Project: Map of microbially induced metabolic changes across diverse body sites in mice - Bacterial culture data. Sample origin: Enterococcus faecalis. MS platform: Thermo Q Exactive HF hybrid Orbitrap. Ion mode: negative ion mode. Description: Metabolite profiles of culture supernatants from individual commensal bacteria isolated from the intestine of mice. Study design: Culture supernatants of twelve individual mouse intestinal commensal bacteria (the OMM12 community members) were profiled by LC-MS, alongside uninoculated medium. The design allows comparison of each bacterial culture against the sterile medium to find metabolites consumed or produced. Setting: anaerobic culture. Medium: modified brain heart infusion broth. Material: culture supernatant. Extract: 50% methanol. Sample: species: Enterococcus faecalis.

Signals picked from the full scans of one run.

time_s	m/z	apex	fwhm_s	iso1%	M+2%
329	268.752	7.4e4	7	-	-
329	224.762	6.6e4	5	-	-
329	199.071	5.3e4	7	9	-
329	183.847	4.3e4	9	-	-
329	220.766	3.7e4	5	-	-
329	272.748	3.0e4	6	-	-
329	204.790	2.6e4	5	-	-
329	328.150	2.6e4	5	-	-
329	185.844	2.3e4	11	-	-
329	208.786	1.3e4	5	-	-
329	226.760	1.2e4	5	-	-
330	270.750	1.1e5	7	-	-
330	176.816	8.9e4	8	-	-
330	305.080	4.8e4	5	13	-
330	180.812	3.4e4	7	-	-
330	180.813	3.1e4	8	-	-
330	206.788	1.8e4	4	-	-
330	148.904	1.1e4	5	-	-
330	182.810	1.1e4	8	-	-
331	265.043	5.0e4	5	9	-
331	290.102	1.7e4	7	-	-
331	146.906	1.1e4	7	-	-
332	277.154	3.9e4	4	-	-
332	208.028	1.8e4	7	-	-
332	341.063	1.6e4	7	-	-
332	287.123	1.5e4	5	-	-
332	178.814	1.5e4	11	-	-
332	189.040	1.3e4	6	-	-
332	395.118	1.0e4	6	-	-
332	139.984	4.1e4	4	-	-
332	390.102	2.1e4	6	18	-
333	89.008	2.7e4	5	-	-
333	324.080	2.1e4	6	-	-
333	270.145	1.4e4	8	-	-
334	311.157	3.5e4	5	-	-
334	388.171	1.1e4	4	-	-
335	174.040	9.6e4	7	6	-
335	304.114	1.8e4	6	-	-
335	526.232	1.6e4	6	-	-
335	196.072	6.0e4	5	7	-
335	282.069	3.4e4	5	-	-
335	194.996	3.0e4	4	-	-
335	250.059	2.2e4	5	-	-
335	299.098	1.9e4	5	-	-
335	174.022	1.8e4	18	-	-
335	260.087	1.1e4	6	-	-
338	284.098	3.3e4	72	-	-
338	291.097	1.2e4	7	-	-
338	128.932	7.0e4	5	-	-
338	331.103	4.9e4	41	-	-
338	259.092	3.2e4	5	-	-
338	82.946	1.3e4	4	-	-
338	209.066	1.2e4	70	-	-
339	331.107	9.7e4	39	-	-
339	262.910	1.3e4	33	-	-
339	442.116	1.1e4	57	-	-
339	148.938	1.0e4	47	-	-
340	320.074	5.8e4	70	-	-
340	227.078	4.2e4	5	-	-
340	89.009	2.8e4	12	-	-
340	140.985	2.6e4	66	-	-
340	102.933	2.3e4	58	-	-
340	322.072	1.9e4	72	-	-
340	439.291	1.1e4	8	-	-
341	263.139	8.8e4	4	13	-
341	112.040	4.1e4	6	-	-
341	227.048	3.3e4	4	-	-
341	188.056	3.0e4	5	-	-
341	258.004	1.5e4	6	-	-
341	263.102	2.0e4	5	-	-
341	156.877	1.1e4	20	-	-
342	173.056	3.9e4	8	-	-
342	425.239	2.1e4	5	24	-
342	257.113	2.0e4	6	-	-
342	332.107	1.3e4	59	-	-
342	316.113	1.1e4	6	-	-
342	375.139	1.0e4	19	-	-
344	98.972	3.4e4	45	-	-
344	92.928	1.0e4	37	-	-
344	182.873	3.3e4	17	-	-
344	157.869	2.9e4	67	13	60
344	136.894	1.9e4	54	-	-
345	166.054	6.2e4	69	6	-
345	146.982	3.8e4	65	-	-
345	260.915	3.7e4	66	-	-
345	328.150	2.2e4	6	21	-
345	432.028	1.2e4	42	-	-
345	374.210	1.0e4	7	-	-
346	331.103	4.7e4	7	-	-
346	204.050	3.1e4	5	-	-
346	112.051	2.8e4	5	-	-
346	152.057	1.8e4	9	-	-
346	388.062	1.1e4	36	-	-
346	124.062	1.0e4	9	-	-
347	162.067	2.5e4	38	-	-
347	328.223	9.3e4	6	16	-
348	314.171	9.4e4	4	14	-
348	249.134	9.4e4	5	13	11
348	459.317	8.1e4	3	23	-
348	265.131	4.3e4	4	-	-
348	329.079	3.3e4	5	13	78
348	365.129	3.2e4	5	14	-
348	341.168	3.2e4	5	-	-
348	336.153	2.9e4	5	-	-
348	287.113	2.7e4	5	-	-
348	230.152	2.5e4	4	-	-
348	313.116	2.5e4	5	-	-
348	514.260	2.3e4	5	-	-
348	261.108	1.9e4	6	-	-
348	295.140	1.4e4	5	-	-
348	515.236	1.3e4	3	-	-
348	267.128	1.2e4	4	-	-
348	319.186	1.1e4	4	-	-
348	344.057	1.1e4	5	-	-
348	198.076	1.0e4	6	-	-
350	356.181	9.8e4	5	13	-
350	134.865	8.3e4	35	-	-
350	425.239	5.7e4	5	20	-
350	136.861	1.8e4	34	-	-
350	262.910	1.1e4	11	-	-
350	438.111	5.7e4	7	21	-
350	136.862	5.4e4	33	-	-
350	137.986	1.1e4	6	-	-
351	374.207	3.9e4	24	-	-
351	217.082	3.7e4	5	-	-
351	133.015	3.7e4	5	-	-
351	286.016	2.9e4	5	-	-
351	328.186	2.6e4	5	20	-
351	151.038	2.5e4	5	-	-
351	295.971	2.4e4	5	-	-
351	158.045	1.1e4	9	-	-
351	297.971	1.1e4	3	-	-
352	331.107	1.0e5	9	-	-
352	227.078	3.0e4	5	-	-
352	189.051	2.9e4	5	-	-
352	101.980	2.7e4	11	-	-
352	196.047	2.2e4	5	-	-
352	146.045	1.5e4	5	-	-
352	363.958	1.2e4	5	-	-
352	249.966	1.1e4	6	-	-
353	124.001	1.8e4	30	-	-
353	187.072	1.7e4	7	-	-
353	189.931	3.1e4	35	-	-
353	376.222	2.0e4	4	-	-
353	245.113	1.7e4	5	-	-
353	326.109	1.1e4	5	-	-
354	257.113	6.1e4	7	11	-
354	154.996	2.3e4	32	-	-
354	85.999	2.3e4	60	-	-
354	178.920	2.0e4	19	-	-
354	296.064	1.5e4	29	-	-
354	429.161	1.5e4	6	-	-
354	232.938	1.0e4	15	-	-
355	174.001	3.3e4	17	-	-
355	145.941	2.1e4	30	-	-
355	89.008	1.9e4	18	-	-
355	170.870	1.2e4	19	-	-
356	256.935	2.6e4	21	-	-
356	94.995	1.0e4	4	-	-
357	226.799	2.7e4	47	-	-
357	199.021	1.1e4	17	-	-
358	295.140	9.2e4	5	13	-
358	471.259	9.1e4	5	26	-
358	339.166	6.6e4	5	17	-
358	334.151	6.0e4	5	17	-
358	215.066	2.6e4	6	-	-
358	185.949	2.6e4	23	-	-
358	338.857	2.1e4	19	-	-
358	285.111	1.8e4	5	-	-
358	269.130	1.1e4	4	-	-
359	226.801	6.6e4	40	-	-
359	516.181	4.1e4	5	17	-
359	430.028	3.6e4	25	11	-
359	669.396	2.9e4	7	37	-
359	228.798	2.5e4	42	-	-
359	240.910	2.2e4	23	-	-
359	342.129	1.4e4	5	-	-
359	243.097	1.2e4	6	-	-
360	116.928	7.6e4	18	-	-
360	228.062	4.4e4	6	-	-
360	136.909	3.7e4	21	-	-
360	182.896	2.5e4	23	-	-
360	129.019	1.9e4	7	-	-
360	269.087	1.2e4	15	-	-
360	302.941	1.1e4	17	-	-
360	173.008	1.1e4	4	-	-
361	229.118	3.5e4	5	-	-
361	225.061	2.9e4	8	-	-
361	324.923	1.3e4	26	-	-
362	465.158	3.6e4	5	21	-
362	186.113	1.6e4	9	-	-
363	331.107	8.4e4	15	-	-
363	180.899	7.9e4	23	-	-
363	129.016	7.3e4	17	-	-
363	235.925	6.3e4	46	-	-
363	277.154	4.8e4	8	14	-
363	336.857	4.1e4	18	-	-
363	191.928	3.3e4	29	-	-
363	163.060	3.2e4	108	-	-
363	104.035	1.9e4	5	-	-
